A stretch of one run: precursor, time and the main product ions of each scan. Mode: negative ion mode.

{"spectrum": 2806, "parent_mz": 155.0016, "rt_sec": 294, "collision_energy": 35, "mass": [59.0135], "height": [100]}

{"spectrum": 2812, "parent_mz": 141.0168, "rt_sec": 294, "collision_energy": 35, "mass": [59.0135], "height": [100]}

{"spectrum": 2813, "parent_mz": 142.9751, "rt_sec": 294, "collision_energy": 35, "mass": [59.0135], "height": [100]}

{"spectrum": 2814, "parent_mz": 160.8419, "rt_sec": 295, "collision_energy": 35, "mass": [160.8419, 59.0134, 52.8953, 60.0168], "height": [100, 39, 14, 13]}

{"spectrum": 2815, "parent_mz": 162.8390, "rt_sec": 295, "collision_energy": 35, "mass": [162.8387, 61.9879, 103.5738, 57.7976, 79.2540, 113.2645, 56.8629, 73.2259, 104.9689, 51.5299], "height": [100, 26, 17, 15, 15, 15, 15, 14, 13, 13]}

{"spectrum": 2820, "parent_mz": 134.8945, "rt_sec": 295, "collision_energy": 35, "mass": [134.8942, 99.9252, 107.0359, 75.0084, 92.0253], "height": [100, 51, 45, 41, 19]}

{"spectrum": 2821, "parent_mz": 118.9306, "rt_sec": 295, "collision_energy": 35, "mass": [59.0135], "height": [100]}

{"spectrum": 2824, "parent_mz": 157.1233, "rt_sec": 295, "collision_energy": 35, "mass": [59.0135], "height": [100]}

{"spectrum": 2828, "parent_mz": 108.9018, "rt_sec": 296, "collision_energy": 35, "mass": [81.7889, 56.1474, 56.7144, 98.0997], "height": [100, 98, 92, 80]}

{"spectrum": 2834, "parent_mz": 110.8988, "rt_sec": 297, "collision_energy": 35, "mass": [54.5909, 76.0219], "height": [100, 93]}

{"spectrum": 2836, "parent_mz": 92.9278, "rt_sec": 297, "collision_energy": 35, "mass": [65.0140, 59.0134, 65.9980, 65.9307], "height": [100, 53, 35, 35]}

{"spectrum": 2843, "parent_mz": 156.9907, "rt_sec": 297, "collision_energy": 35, "mass": [59.0135], "height": [100]}

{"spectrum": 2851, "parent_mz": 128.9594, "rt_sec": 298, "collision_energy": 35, "mass": [69.2636, 50.2411, 60.3455, 117.8003, 51.1291, 98.0320, 73.5707, 73.4338, 68.7362, 63.9052], "height": [100, 89, 89, 80, 77, 73, 71, 70, 69, 68]}

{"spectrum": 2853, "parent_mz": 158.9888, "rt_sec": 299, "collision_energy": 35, "mass": [59.0135, 61.0176], "height": [100, 6]}

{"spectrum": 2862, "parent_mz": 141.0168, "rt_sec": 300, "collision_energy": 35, "mass": [59.0135], "height": [100]}

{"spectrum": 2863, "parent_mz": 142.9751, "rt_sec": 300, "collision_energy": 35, "mass": [59.0135], "height": [100]}

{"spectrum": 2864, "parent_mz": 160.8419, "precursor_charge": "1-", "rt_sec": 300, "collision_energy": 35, "mass": [160.8416, 59.0133, 123.0049, 150.1328], "height": [100, 22, 11, 10]}

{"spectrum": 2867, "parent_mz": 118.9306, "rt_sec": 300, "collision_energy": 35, "mass": [59.0135], "height": [100]}

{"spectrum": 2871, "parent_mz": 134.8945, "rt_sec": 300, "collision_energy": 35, "mass": [134.8942, 75.0082, 107.0356, 99.9252, 59.0134, 107.0495, 88.9984, 75.0375], "height": [100, 43, 38, 34, 24, 18, 15, 13]}

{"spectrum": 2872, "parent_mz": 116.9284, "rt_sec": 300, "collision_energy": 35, "mass": [73.0291, 99.0083, 99.9255, 116.9280], "height": [100, 8, 5, 5]}

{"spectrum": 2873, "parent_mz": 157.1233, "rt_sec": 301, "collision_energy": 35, "mass": [59.0135], "height": [100]}

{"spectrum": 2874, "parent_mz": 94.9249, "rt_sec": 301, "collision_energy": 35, "mass": [87.8059, 91.1150, 75.6380, 58.4455, 53.7991], "height": [100, 89, 89, 86, 82]}

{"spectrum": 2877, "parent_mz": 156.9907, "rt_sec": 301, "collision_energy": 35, "mass": [59.0135], "height": [100]}

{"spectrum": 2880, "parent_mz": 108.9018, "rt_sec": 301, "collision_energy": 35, "mass": [59.9655, 106.4317, 96.2175, 57.6552, 50.8377], "height": [100, 99, 98, 93, 82]}

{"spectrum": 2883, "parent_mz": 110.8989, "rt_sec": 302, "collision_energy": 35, "mass": [83.8760, 102.0846, 93.9487], "height": [100, 98, 93]}

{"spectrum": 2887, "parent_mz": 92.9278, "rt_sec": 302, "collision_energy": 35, "mass": [65.0141, 51.5011, 63.1948, 90.5697, 89.2108, 52.8236, 87.5020, 55.6338, 87.5601, 90.7408], "height": [100, 44, 43, 43, 43, 42, 39, 38, 38, 36]}

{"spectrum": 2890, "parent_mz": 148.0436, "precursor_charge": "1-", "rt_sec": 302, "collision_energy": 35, "mass": [114.3059, 72.5796, 75.0983, 54.3485, 103.3826, 61.2244, 134.9494, 95.2993, 65.0255, 68.4883], "height": [100, 98, 96, 91, 91, 85, 82, 82, 81, 79]}

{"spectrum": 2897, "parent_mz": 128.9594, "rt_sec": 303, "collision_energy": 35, "mass": [115.4066, 127.2558, 55.3043], "height": [100, 96, 92]}

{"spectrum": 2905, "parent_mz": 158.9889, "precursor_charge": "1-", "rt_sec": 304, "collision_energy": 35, "mass": [59.0135, 61.0176], "height": [100, 6]}

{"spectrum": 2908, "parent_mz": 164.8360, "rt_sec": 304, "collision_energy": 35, "mass": [164.8357, 121.0292, 63.0481, 52.9296, 71.0326], "height": [100, 57, 48, 46, 44]}

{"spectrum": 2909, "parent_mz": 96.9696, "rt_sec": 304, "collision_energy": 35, "mass": [60.9928, 64.0827, 77.8027, 66.1284, 72.1134, 88.5462, 51.1698, 65.8620, 88.7747], "height": [100, 21, 21, 21, 20, 19, 18, 18, 17]}

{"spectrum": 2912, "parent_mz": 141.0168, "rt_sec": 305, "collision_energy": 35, "mass": [59.0135], "height": [100]}

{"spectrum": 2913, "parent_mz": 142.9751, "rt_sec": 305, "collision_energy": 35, "mass": [59.0135], "height": [100]}

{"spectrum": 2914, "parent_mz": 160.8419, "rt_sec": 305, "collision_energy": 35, "mass": [160.8416, 59.0133, 63.0935, 143.1880, 50.9096, 67.8990], "height": [100, 21, 12, 11, 10, 10]}

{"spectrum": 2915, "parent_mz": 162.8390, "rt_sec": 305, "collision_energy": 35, "mass": [162.8384, 61.9878, 116.1094, 50.0649, 53.0430], "height": [100, 21, 12, 10, 10]}

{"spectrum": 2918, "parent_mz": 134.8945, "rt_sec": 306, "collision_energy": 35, "mass": [134.8942, 107.0356, 75.0083, 92.0249, 99.9251, 59.0134, 107.0496], "height": [100, 53, 38, 37, 31, 27, 21]}

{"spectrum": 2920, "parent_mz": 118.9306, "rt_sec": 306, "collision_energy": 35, "mass": [59.0135], "height": [100]}

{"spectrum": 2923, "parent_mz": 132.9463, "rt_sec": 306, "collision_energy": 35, "mass": [59.0133, 129.0455, 104.0400], "height": [100, 29, 28]}

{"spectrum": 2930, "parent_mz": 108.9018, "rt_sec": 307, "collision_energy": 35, "mass": [64.4800, 52.2989, 73.3768, 97.3791, 50.7069, 53.4226, 69.4669, 76.1893, 57.7320, 74.1362, 57.0854], "height": [100, 90, 90, 90, 86, 85, 85, 84, 80, 79, 78]}

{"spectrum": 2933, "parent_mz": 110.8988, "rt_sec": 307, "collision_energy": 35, "mass": [61.8948, 84.0239, 77.8906], "height": [100, 99, 98]}

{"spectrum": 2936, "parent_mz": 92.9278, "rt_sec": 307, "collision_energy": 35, "mass": [65.0140, 59.0134, 89.3070, 82.4648, 61.2342, 55.2713, 78.3983], "height": [100, 66, 48, 46, 44, 43, 40]}

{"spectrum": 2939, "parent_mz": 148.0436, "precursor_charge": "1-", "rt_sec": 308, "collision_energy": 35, "mass": [59.0133, 109.9752, 60.4749, 122.2742, 71.7480, 78.4685, 74.2096, 100.2652], "height": [100, 73, 73, 70, 69, 66, 65, 61]}

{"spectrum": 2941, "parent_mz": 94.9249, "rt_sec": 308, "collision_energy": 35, "mass": [63.1734, 68.9734, 70.0950, 62.3667, 53.9589, 66.4241], "height": [100, 90, 88, 86, 86, 82]}

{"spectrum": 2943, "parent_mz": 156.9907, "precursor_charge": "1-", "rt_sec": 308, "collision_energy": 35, "mass": [59.0135], "height": [100]}

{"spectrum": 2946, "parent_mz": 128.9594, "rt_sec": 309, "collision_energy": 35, "mass": [57.0342, 89.7624, 59.1804, 57.1429, 52.2680, 65.6888, 113.4809, 117.4816, 108.6503, 53.2358], "height": [100, 98, 90, 81, 81, 79, 79, 78, 77, 76]}

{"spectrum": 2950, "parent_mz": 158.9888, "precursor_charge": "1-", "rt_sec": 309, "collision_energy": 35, "mass": [59.0135, 61.0175], "height": [100, 5]}

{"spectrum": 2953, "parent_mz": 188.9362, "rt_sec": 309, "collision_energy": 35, "mass": [115.0031, 71.0133, 59.0133, 143.1072], "height": [100, 70, 66, 23]}

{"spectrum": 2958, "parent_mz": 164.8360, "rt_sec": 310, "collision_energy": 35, "mass": [164.8355, 75.0082, 150.0025, 150.0148, 121.0287, 78.9374, 147.0446, 82.0678], "height": [100, 68, 54, 50, 49, 43, 39, 36]}

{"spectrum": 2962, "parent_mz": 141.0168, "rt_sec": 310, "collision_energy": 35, "mass": [59.0135], "height": [100]}

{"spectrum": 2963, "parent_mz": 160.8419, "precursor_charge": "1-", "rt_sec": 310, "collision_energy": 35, "mass": [160.8416, 59.0134, 122.8905, 157.8372], "height": [100, 18, 14, 12]}

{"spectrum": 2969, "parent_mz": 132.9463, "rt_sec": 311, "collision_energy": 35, "mass": [59.0134, 127.8697, 87.0351, 63.9634], "height": [100, 28, 23, 23]}

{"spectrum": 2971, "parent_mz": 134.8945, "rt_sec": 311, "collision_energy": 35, "mass": [134.8942, 107.0359, 99.9251, 75.0082, 59.0133, 52.9273, 67.0880, 74.9743], "height": [100, 42, 41, 24, 23, 19, 18, 17]}

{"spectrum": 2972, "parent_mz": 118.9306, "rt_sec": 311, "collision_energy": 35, "mass": [59.0135], "height": [100]}

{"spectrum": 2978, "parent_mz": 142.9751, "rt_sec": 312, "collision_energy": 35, "mass": [59.0135], "height": [100]}

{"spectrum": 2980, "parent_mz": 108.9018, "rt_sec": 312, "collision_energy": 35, "mass": [63.0640, 57.1688, 66.8286, 96.8952, 100.1146, 54.3636, 81.3958, 51.3237, 56.7817], "height": [100, 98, 96, 94, 93, 90, 90, 88, 84]}

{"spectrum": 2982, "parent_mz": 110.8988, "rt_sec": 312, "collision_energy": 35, "mass": [95.8742, 74.7681, 74.4314, 72.8867, 83.7114], "height": [100, 99, 99, 88, 80]}

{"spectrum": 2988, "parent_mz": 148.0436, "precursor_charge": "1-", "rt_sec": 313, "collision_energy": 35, "mass": [104.9362, 59.0134, 55.9141, 88.0293], "height": [100, 93, 93, 85]}

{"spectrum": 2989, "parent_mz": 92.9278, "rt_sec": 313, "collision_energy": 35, "mass": [59.0134, 65.0141, 57.9356, 57.0699, 60.9174, 58.0685], "height": [100, 85, 51, 46, 42, 40]}

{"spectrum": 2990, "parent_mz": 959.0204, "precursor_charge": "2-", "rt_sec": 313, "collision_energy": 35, "mass": [78.9587, 603.2626, 158.9247, 959.0202, 442.1931, 907.6135, 127.0505, 128.0347, 207.0777, 96.9690, 157.9174, 599.6796, 92.9279, 1754.9874], "height": [100, 24, 20, 16, 15, 10, 10, 7, 7, 7, 6, 6, 6, 5]}

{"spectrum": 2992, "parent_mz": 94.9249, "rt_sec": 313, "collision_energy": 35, "mass": [57.8955, 64.7375, 93.0987, 79.4781, 57.0112, 51.3529], "height": [100, 98, 93, 93, 92, 81]}

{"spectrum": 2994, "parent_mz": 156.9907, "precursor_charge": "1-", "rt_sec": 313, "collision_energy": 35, "mass": [59.0135], "height": [100]}

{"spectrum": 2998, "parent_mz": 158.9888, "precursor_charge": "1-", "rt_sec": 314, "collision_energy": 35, "mass": [59.0135, 61.0176], "height": [100, 5]}

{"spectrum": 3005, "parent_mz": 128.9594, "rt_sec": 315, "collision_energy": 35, "mass": [56.0001, 68.8854, 112.9888, 76.1100, 58.0497], "height": [100, 87, 84, 83, 78]}

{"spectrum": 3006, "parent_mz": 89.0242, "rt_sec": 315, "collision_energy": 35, "mass": [89.0239, 66.0133, 86.4321, 54.0913, 78.6096], "height": [100, 37, 35, 35, 29]}

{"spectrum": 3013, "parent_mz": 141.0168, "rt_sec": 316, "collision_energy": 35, "mass": [59.0135], "height": [100]}

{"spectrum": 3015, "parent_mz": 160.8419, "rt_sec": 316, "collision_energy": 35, "mass": [160.8415, 59.0134, 73.0291, 93.0180, 67.9882], "height": [100, 10, 5, 5, 4]}

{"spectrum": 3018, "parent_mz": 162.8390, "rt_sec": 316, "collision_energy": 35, "mass": [162.8385, 152.0289, 54.8934, 119.1119, 98.0507, 62.0895], "height": [100, 4, 4, 4, 4, 4]}

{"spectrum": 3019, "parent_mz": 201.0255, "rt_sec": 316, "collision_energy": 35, "mass": [59.0135, 164.8354, 166.8326, 142.0639, 185.0744], "height": [100, 35, 14, 9, 9]}

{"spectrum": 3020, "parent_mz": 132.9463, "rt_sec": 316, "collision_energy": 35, "mass": [59.0134, 63.9236, 82.9162, 101.8679, 84.1019, 82.1174, 55.9106], "height": [100, 29, 27, 27, 26, 26, 25]}

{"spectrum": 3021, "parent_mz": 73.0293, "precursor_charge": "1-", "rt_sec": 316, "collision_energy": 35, "mass": [73.0289, 55.7357, 65.4492], "height": [100, 82, 76]}

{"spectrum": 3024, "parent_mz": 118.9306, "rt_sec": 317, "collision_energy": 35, "mass": [59.0135], "height": [100]}

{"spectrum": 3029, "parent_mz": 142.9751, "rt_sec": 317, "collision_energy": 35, "mass": [59.0135], "height": [100]}

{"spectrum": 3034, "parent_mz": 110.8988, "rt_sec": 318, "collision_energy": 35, "mass": [93.8438, 55.4573, 57.3842, 68.4273, 91.5852, 101.6819, 74.6899, 62.0286, 74.3535], "height": [100, 89, 84, 82, 82, 75, 68, 68, 67]}

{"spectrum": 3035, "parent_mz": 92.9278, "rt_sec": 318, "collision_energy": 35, "mass": [65.0141, 59.0134, 61.8762, 69.8457, 88.1599, 59.6734, 60.5124, 60.8129], "height": [100, 90, 76, 63, 62, 62, 59, 59]}

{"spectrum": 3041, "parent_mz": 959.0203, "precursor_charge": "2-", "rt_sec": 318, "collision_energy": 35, "mass": [78.9587, 442.1937, 603.2640, 158.9248, 959.0156, 157.9170, 460.2047, 585.2516, 1072.8728, 207.0763, 88.0397, 1199.8369, 604.2641, 357.7197], "height": [100, 18, 17, 15, 13, 11, 6, 6, 5, 5, 5, 5, 5, 5]}

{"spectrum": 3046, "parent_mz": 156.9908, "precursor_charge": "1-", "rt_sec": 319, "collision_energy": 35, "mass": [59.0135], "height": [100]}

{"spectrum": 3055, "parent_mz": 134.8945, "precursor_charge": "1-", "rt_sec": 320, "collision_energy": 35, "mass": [134.8941, 99.9253, 107.0358, 59.0134, 75.0084, 107.0497, 57.9209], "height": [100, 67, 53, 38, 32, 20, 17]}

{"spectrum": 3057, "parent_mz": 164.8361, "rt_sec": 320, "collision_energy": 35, "mass": [164.8352, 121.0290, 75.0083, 67.9072], "height": [100, 80, 80, 40]}

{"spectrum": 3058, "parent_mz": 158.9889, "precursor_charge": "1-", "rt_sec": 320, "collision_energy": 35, "mass": [59.0135, 61.0176], "height": [100, 5]}

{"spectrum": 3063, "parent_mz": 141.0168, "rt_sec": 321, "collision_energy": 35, "mass": [59.0135], "height": [100]}

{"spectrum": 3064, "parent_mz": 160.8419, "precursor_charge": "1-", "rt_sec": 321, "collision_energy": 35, "mass": [160.8418, 59.0133, 80.1279, 82.4326, 82.8240, 50.6889, 57.1788], "height": [100, 39, 15, 14, 13, 13, 13]}

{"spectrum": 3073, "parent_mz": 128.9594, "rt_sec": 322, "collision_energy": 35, "mass": [69.8370, 60.1107, 110.8382, 69.4504, 59.5191, 73.3457], "height": [100, 96, 93, 87, 83, 79]}

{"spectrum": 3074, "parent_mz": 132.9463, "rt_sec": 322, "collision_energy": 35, "mass": [59.0134, 72.4992, 54.8668, 60.7962, 73.9337, 53.2456, 77.8546, 111.6776, 72.5844, 73.4415], "height": [100, 22, 22, 22, 21, 21, 21, 20, 20, 19]}

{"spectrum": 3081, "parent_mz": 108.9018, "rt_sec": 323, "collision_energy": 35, "mass": [92.4303, 71.5252, 53.0544], "height": [100, 90, 72]}

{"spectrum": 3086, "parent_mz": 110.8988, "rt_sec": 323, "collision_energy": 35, "mass": [86.0191, 79.9577, 75.0451], "height": [100, 96, 95]}

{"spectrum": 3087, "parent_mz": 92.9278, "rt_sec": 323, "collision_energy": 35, "mass": [65.0140, 84.8088, 60.5393, 64.5036, 90.7607], "height": [100, 39, 39, 38, 33]}

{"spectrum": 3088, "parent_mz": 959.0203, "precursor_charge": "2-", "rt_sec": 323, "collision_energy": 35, "mass": [78.9587, 603.2607, 158.9247, 959.0186, 442.1933, 157.9170, 907.6147, 604.2664, 128.0349, 207.0771, 173.5542, 96.9690, 225.9803, 163.0865], "height": [100, 24, 22, 19, 14, 10, 9, 7, 7, 7, 6, 5, 5, 5]}

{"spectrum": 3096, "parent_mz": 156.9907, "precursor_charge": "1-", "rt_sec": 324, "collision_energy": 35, "mass": [59.0135], "height": [100]}

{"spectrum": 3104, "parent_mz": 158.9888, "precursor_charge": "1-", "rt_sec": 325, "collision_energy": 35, "mass": [59.0135, 61.0176], "height": [100, 5]}

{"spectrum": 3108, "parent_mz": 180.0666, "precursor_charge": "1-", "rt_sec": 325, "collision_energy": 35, "mass": [59.0135, 119.0498, 163.0394, 180.0660, 72.0087, 93.0339, 89.0135, 60.0166, 169.9318, 84.8937], "height": [100, 55, 42, 32, 18, 16, 13, 13, 11, 10]}

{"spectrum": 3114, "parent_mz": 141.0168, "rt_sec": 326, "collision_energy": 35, "mass": [59.0135], "height": [100]}

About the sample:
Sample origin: Vibrio cholerae
Acquired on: Thermo Fusion Orbitrap
Study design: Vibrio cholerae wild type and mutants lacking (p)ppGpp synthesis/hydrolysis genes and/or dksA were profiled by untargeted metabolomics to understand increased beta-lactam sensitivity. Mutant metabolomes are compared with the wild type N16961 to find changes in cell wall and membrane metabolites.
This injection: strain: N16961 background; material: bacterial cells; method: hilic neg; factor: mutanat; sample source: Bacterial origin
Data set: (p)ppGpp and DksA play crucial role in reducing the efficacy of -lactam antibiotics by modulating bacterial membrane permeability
